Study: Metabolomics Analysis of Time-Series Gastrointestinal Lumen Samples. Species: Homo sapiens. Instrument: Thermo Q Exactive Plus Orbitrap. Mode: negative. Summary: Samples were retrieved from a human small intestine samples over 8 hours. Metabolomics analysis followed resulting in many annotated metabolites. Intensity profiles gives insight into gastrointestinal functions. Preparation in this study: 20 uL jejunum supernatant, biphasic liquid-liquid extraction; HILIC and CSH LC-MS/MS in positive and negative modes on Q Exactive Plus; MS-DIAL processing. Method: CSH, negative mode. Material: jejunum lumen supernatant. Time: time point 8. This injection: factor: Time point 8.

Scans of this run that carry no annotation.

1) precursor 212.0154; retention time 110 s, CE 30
212.014 | 7; 156.011 | 26;
148.112 | 100; 146.096 | 47;
141.000 | 34; 136.042 | 26;
134.027 | 6; 92.049 | 33

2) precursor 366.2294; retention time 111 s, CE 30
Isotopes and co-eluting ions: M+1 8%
248.991 | 100; 201.401 | 97;
94.521 | 79; 88.075 | 86;
82.177 | 89; 72.329 | 99

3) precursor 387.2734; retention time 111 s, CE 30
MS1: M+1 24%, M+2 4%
298.315 | 100; 211.104 | 62;
103.737 | 71

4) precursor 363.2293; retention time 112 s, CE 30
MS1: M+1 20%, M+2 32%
198.142 | 99; 198.121 | 100;
98.889 | 44; 93.049 | 52

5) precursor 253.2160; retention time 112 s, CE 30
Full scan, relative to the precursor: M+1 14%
253.295 | 1; 253.216 | 100;
253.153 | 1

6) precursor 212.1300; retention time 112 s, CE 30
212.133 | 7; 156.011 | 22;
148.111 | 100; 146.096 | 45;
141.000 | 37; 136.042 | 27;
134.026 | 6; 92.049 | 33

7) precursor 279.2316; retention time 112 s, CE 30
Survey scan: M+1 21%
279.326 | 1; 279.232 | 100;
279.158 | 1

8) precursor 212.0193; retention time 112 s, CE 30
156.011 | 22; 148.111 | 100;
146.096 | 50; 141.000 | 32;
136.042 | 24; 134.026 | 5;
92.049 | 31

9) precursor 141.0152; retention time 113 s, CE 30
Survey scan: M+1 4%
85.459 | 88; 76.503 | 82;
74.368 | 100; 70.896 | 97;
70.551 | 95

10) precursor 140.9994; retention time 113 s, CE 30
87.796 | 85; 84.092 | 100;
72.759 | 95; 71.647 | 90

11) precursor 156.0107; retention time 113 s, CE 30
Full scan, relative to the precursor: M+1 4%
156.011 | 100; 92.049 | 41;
79.980 | 2; 78.972 | 3

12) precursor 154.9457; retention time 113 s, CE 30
154.946 | 100

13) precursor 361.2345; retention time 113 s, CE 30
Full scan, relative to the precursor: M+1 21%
361.235 | 14; 279.232 | 100

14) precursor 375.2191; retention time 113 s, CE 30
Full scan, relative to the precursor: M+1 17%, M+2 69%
279.232 | 100

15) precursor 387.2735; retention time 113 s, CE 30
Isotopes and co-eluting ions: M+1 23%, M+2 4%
201.391 | 100; 198.103 | 61;
178.840 | 42; 119.019 | 41;
87.422 | 47

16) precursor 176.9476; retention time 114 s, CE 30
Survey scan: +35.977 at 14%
176.948 | 22; 158.937 | 9;
156.941 | 100; 94.979 | 6

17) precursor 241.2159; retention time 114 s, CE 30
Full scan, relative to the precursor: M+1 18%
241.276 | 1; 241.216 | 100;
240.870 | 1

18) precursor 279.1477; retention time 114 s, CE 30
279.304 | 1; 279.288 | 1;
279.232 | 100; 279.157 | 1;
279.139 | 1

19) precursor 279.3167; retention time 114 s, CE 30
279.304 | 1; 279.288 | 1;
279.232 | 100; 279.156 | 1;
279.140 | 1

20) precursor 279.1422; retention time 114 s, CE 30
261.222 | 100

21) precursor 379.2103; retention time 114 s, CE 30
281.239 | 11; 280.236 | 6;
279.232 | 100; 116.927 | 3;
98.970 | 62; 78.964 | 4

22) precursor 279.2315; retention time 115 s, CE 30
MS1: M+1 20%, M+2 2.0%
279.304 | 1; 279.288 | 1;
279.232 | 100; 279.156 | 1;
279.141 | 1

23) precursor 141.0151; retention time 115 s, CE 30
127.416 | 91; 125.731 | 100;
113.365 | 80; 80.738 | 84;
79.977 | 85; 77.200 | 72

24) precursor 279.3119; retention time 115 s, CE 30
279.328 | 1; 279.288 | 1;
279.232 | 100; 279.157 | 1

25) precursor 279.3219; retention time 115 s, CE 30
279.307 | 1; 279.289 | 1;
279.232 | 100; 279.175 | 1;
279.160 | 1

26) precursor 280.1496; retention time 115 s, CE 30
70.062 | 53; 70.057 | 100

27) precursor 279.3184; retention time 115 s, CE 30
279.304 | 1; 279.232 | 100;
279.139 | 1

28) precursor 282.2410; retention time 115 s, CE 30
282.241 | 100; 70.558 | 1

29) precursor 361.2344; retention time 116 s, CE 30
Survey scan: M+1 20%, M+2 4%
361.235 | 13; 279.232 | 100

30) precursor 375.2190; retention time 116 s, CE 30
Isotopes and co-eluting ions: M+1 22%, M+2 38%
279.232 | 100
